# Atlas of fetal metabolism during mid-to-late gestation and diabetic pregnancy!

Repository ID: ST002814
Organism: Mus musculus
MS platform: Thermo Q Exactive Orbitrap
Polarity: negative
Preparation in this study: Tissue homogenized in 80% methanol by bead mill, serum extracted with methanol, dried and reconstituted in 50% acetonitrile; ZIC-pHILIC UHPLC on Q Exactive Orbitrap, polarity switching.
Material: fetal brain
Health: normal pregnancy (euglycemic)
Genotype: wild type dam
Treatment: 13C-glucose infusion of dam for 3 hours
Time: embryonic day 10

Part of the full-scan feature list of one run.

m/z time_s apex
184.9510 752 2.1e4
477.9631 752 2.0e4
463.9758 752 2.0e4
629.1237 752 2.0e4
252.0136 752 1.8e4
559.9774 752 1.7e4
234.0030 752 1.7e4
532.1111 752 1.7e4
152.0699 752 1.6e4
194.0282 752 1.3e4
104.9984 752 1.2e4
184.0964 752 1.0e4
641.1286 755 2.8e5
663.1117 755 2.7e5
419.9855 755 2.4e5
216.0497 755 2.4e5
364.0244 755 1.8e5
424.0340 755 1.3e5
128.5256 755 1.1e5
146.0441 755 1.0e5
531.1472 755 9.4e4
685.0940 755 9.2e4
324.0739 755 7.1e4
358.0166 755 6.7e4
172.0599 755 6.0e4
137.5309 755 6.0e4
80.0153 755 5.6e4
502.0105 755 5.3e4
182.9352 755 5.0e4
553.1305 755 4.7e4
284.0396 755 4.4e4
182.9881 755 4.1e4
196.0597 755 3.8e4
761.0874 755 3.7e4
701.0589 755 3.4e4
679.0788 755 3.2e4
707.0710 755 3.1e4
423.0371 755 3.1e4
441.9946 755 2.9e4
346.0568 755 2.8e4
233.0290 755 2.3e4
362.0286 755 2.3e4
171.0759 755 2.2e4
150.5205 755 2.2e4
379.9991 755 2.1e4
575.1114 755 1.9e4
189.0389 755 1.6e4
441.9671 755 1.6e4
201.0753 755 1.6e4
504.0000 755 1.5e4
512.1057 755 1.5e4
141.0903 755 1.2e4
172.0234 755 1.2e4
342.0306 758 7.0e4
440.0059 758 6.1e4
319.9122 758 4.8e4
358.0070 758 4.4e4
364.0120 758 3.7e4
386.0062 758 3.6e4
446.0158 758 1.7e4
126.0543 758 1.7e4
651.1051 758 1.5e4
87.0184 758 1.1e4
126.0292 758 1.0e4
182.8982 761 3.4e4
159.1011 761 1.1e4
129.9985 761 8.9e3
184.9892 764 1.6e4
379.9878 764 1.2e4
187.9037 764 1.1e4
164.0336 764 1.0e4
164.9822 764 9.3e3
72.9915 764 9.2e3
198.9526 768 4.9e4
494.1715 768 4.4e4
516.1544 768 3.5e4
538.1364 768 1.7e4
363.1723 768 1.7e4
136.0387 768 9.5e3
112.9356 771 1.7e4
341.1776 771 1.4e4
341.1899 774 4.8e4
232.9233 774 2.5e4
369.0560 774 1.3e4
173.1127 774 1.2e4
347.2142 778 1.8e5
384.1903 778 9.2e4
173.1105 778 3.5e4
173.0762 778 3.1e4
391.0382 778 2.7e4
173.9559 778 2.7e4
391.1653 778 2.4e4
489.1559 778 2.4e4
385.1595 778 1.7e4
619.3016 778 1.6e4
504.1491 778 1.6e4
127.0747 778 1.5e4
580.2833 778 1.2e4
482.1666 778 9.4e3
369.1959 781 2.4e5
271.0801 781 1.6e5
293.0619 781 1.6e5
235.0774 781 1.0e5
213.0827 781 7.8e4
521.3247 781 7.0e4
174.1002 781 6.9e4
257.0854 781 6.4e4
229.0604 781 6.3e4
178.0581 781 6.3e4
315.0434 781 6.0e4
391.1779 781 5.7e4
445.1908 781 5.6e4
253.0754 781 5.2e4
183.0281 781 5.1e4
467.1729 781 4.1e4
156.0761 781 3.5e4
295.0320 781 3.5e4
154.9455 781 3.4e4
251.0928 781 3.1e4
211.0586 781 2.8e4
293.0496 781 2.7e4
543.3085 781 2.5e4
565.2898 781 1.8e4
222.0830 781 1.5e4
558.3007 781 1.5e4
475.1609 781 1.5e4
343.0616 781 1.4e4
329.0697 781 1.4e4
262.0758 781 1.1e4
331.0176 781 1.1e4
355.0233 781 1.1e4
407.0466 781 1.1e4
377.0358 781 9.7e3
279.0673 784 6.9e4
301.0491 784 5.4e4
362.1460 784 3.6e4
196.9744 784 3.6e4
173.1277 784 3.1e4
315.0310 784 2.3e4
173.1090 784 2.2e4
184.9514 784 1.9e4
174.9530 784 1.8e4
309.0266 784 1.5e4
295.0409 784 1.4e4
309.0355 784 1.2e4
373.0638 784 1.2e4
99.0067 784 1.1e4
407.1415 784 1.0e4
251.0513 784 1.0e4
511.1374 784 1.0e4
173.1336 784 9.8e3
317.0224 784 8.9e3
94.9913 788 1.4e5
182.9546 788 6.0e4
182.9370 788 4.4e4
319.0470 788 2.2e4
337.0257 788 1.9e4
182.9264 788 1.8e4
331.0081 788 1.4e4
413.0201 788 1.3e4
341.0413 788 9.6e3
258.9197 791 1.8e4
335.0243 791 1.4e4
317.8723 794 2.1e4
182.9301 798 3.1e4
184.9523 798 1.6e4
197.9563 798 1.4e4
160.9679 798 9.5e3
182.9553 801 6.4e4
276.9307 801 1.9e4
184.8926 801 1.3e4
226.9524 801 1.1e4
99.0068 801 9.4e3
97.0391 801 9.0e3
182.9453 804 2.5e4
187.9036 804 8.8e3
153.0652 804 8.8e3
182.9792 808 2.0e4
209.1003 811 6.7e4
449.1027 811 6.4e4
136.9479 811 4.7e4
260.8909 811 1.4e4
167.9426 811 1.4e4
224.0476 811 1.2e4
398.2057 811 9.8e3
166.0600 811 9.6e3
307.0776 815 2.4e4
249.0932 815 2.0e4
285.0957 815 1.8e4
329.0594 815 1.2e4
227.0984 815 1.1e4
315.0645 815 1.0e4
320.8939 815 1.0e4
267.0912 815 9.7e3
219.9384 815 9.1e3
158.9423 818 8.2e4
176.9404 818 5.3e4
225.0026 818 3.8e4
286.0119 818 3.4e4
293.0829 818 1.5e4
